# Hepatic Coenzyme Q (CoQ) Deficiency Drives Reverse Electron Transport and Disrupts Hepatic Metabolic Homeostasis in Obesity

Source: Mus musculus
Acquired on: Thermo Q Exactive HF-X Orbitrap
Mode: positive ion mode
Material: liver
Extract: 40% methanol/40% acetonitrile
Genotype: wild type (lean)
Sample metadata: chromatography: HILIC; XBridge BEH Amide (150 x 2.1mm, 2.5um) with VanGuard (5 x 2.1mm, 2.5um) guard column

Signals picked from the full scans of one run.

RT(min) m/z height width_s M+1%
7.93 265.116 5.7e4 56 -
7.93 279.039 4.9e4 8 -
7.93 383.116 3.5e4 6 -
7.93 369.214 3.0e4 25 -
7.93 259.010 3.0e4 7 -
7.93 344.089 2.9e4 6 -
7.93 219.027 2.7e4 7 -
7.93 214.896 2.3e4 53 -
7.93 301.021 2.2e4 6 -
7.93 218.956 1.7e4 8 -
7.96 148.061 2.2e5 9 6
7.96 133.061 1.5e5 15 -
7.96 177.025 4.4e4 16 -
7.96 87.056 2.6e4 18 -
7.96 152.949 2.5e4 24 -
7.96 113.071 2.1e4 12 -
7.96 345.003 1.9e4 43 -
7.96 192.025 1.8e4 6 -
7.98 179.036 7.0e4 20 -
7.98 214.059 5.7e4 12 -
7.98 220.067 3.4e4 9 -
8.01 278.938 2.9e4 41 -
8.01 360.150 2.7e4 24 -
8.03 320.171 9.5e4 9 15
8.03 270.110 3.8e4 7 -
8.03 574.095 3.7e4 9 -
8.03 250.892 2.1e4 18 -
8.03 304.139 2.0e4 7 -
8.06 276.192 4.0e4 9 -
8.08 144.928 7.1e4 23 -
8.08 350.897 2.9e4 17 -
8.08 374.858 2.0e4 15 -
8.10 288.144 1.1e5 9 14
8.10 274.910 6.1e4 18 -
8.13 234.918 1.7e5 23 -
8.13 202.922 1.2e5 19 -
8.13 268.894 6.9e4 18 -
8.13 134.081 6.4e4 8 -
8.13 116.071 4.0e4 9 -
8.13 808.147 2.8e4 6 -
8.13 340.882 2.5e4 17 -
8.13 98.061 2.4e4 8 -
8.13 261.110 2.0e4 42 -
8.16 786.166 1.2e5 8 35
8.16 326.108 1.1e5 9 -
8.16 308.098 5.3e4 9 -
8.16 318.900 2.8e4 16 -
8.16 326.935 2.7e4 16 -
8.16 370.072 2.5e4 8 -
8.16 351.100 1.6e4 60 -
8.16 296.918 1.6e4 18 -
8.18 220.971 1.1e5 21 -
8.18 168.946 1.1e5 19 -
8.18 204.940 1.1e5 19 -
8.18 244.932 9.3e4 19 -
8.18 290.087 8.0e4 9 -
8.18 162.929 7.4e4 19 -
8.18 357.214 5.4e4 10 -
8.18 348.090 5.2e4 9 -
8.18 310.904 5.2e4 18 -
8.18 286.943 3.6e4 19 -
8.18 233.114 3.0e4 6 -
8.18 308.886 2.2e4 15 -
8.18 178.142 1.8e4 71 -
8.21 97.992 1.7e5 196 -
8.21 198.038 4.7e4 9 -
8.21 176.056 3.1e4 8 -
8.21 158.045 2.2e4 8 -
8.21 137.984 2.0e4 16 -
8.21 350.187 1.8e4 63 -
8.23 319.971 3.8e4 4 -
8.23 340.161 3.3e4 10 -
8.23 329.985 2.4e4 10 -
8.25 280.092 1.2e5 10 -
8.25 441.156 1.1e5 5 -
8.25 247.982 8.3e4 10 -
8.25 250.111 8.1e4 7 -
8.25 289.993 6.5e4 11 -
8.25 399.007 5.1e4 6 -
8.25 157.061 3.4e4 17 -
8.25 296.066 2.7e4 10 -
8.25 263.038 2.6e4 12 -
8.25 590.024 2.3e4 5 -
8.25 297.202 1.8e4 71 -
8.25 392.990 1.8e4 5 -
8.25 438.999 1.7e4 5 -
8.25 118.123 1.7e4 45 -
8.27 172.072 1.8e5 5 -
8.27 152.032 1.6e5 5 -
8.27 355.043 1.6e5 5 -
8.27 383.042 1.5e5 5 -
8.27 401.215 1.4e5 5 -
8.27 333.061 1.3e5 5 -
8.27 339.078 1.2e5 5 -
8.27 268.011 1.0e5 10 -
8.27 377.025 9.9e4 6 -
8.27 169.059 9.0e4 8 -
8.27 249.016 8.8e4 8 -
8.27 246.029 8.0e4 6 -
8.27 320.171 7.8e4 6 -
